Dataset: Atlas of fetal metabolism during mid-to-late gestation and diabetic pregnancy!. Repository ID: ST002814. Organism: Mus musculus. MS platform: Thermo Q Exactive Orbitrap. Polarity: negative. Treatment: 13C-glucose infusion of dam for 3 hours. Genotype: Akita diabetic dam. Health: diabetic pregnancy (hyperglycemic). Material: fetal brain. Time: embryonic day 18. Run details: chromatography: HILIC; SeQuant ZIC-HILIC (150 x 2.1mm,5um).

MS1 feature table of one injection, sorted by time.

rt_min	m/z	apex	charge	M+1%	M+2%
4.45	278.0698	5.0e4	-	-	-
4.45	269.9784	4.7e4	-	-	-
4.45	145.0128	4.3e4	-	-	-
4.45	281.0352	4.0e4	-	-	-
4.45	343.0623	3.9e4	-	-	-
4.45	366.9620	3.2e4	-	-	-
4.45	191.0630	2.9e4	-	-	-
4.45	244.1182	2.9e4	-	-	-
4.45	172.0603	2.6e4	-	-	-
4.45	214.0694	2.2e4	-	-	-
4.45	240.1427	2.1e4	-	-	-
4.45	136.0269	2.1e4	-	-	-
4.45	362.9685	2.1e4	-	-	-
4.45	88.0109	2.0e4	-	-	-
4.45	209.0293	1.5e4	-	-	-
4.50	224.0215	1.9e5	-	-	-
4.50	130.0807	1.1e5	-	-	-
4.50	115.0022	9.3e4	-	-	-
4.50	304.0518	8.2e4	-	-	-
4.50	130.0900	7.7e4	-	-	-
4.50	451.1456	5.8e4	-	-	-
4.50	170.1003	5.6e4	-	-	-
4.50	174.0760	5.4e4	-	-	-
4.50	154.9459	4.7e4	-	-	-
4.50	298.9886	3.9e4	-	-	-
4.50	130.0759	3.9e4	-	-	-
4.50	130.0397	3.7e4	-	-	-
4.50	339.0494	3.7e4	-	-	-
4.50	130.0941	3.0e4	-	-	-
4.50	224.0821	2.4e4	-	-	-
4.50	213.0771	2.3e4	-	-	-
4.50	230.1136	2.2e4	-	-	-
4.50	208.9335	2.1e4	-	-	-
4.50	418.1642	1.6e4	-	-	-
4.55	396.0707	1.9e5	-	-	-
4.55	92.0307	1.0e5	-	-	-
4.55	461.1511	4.7e4	-	-	-
4.55	144.0441	4.5e4	-	-	-
4.55	325.9665	4.3e4	-	-	-
4.55	158.0808	3.7e4	-	-	-
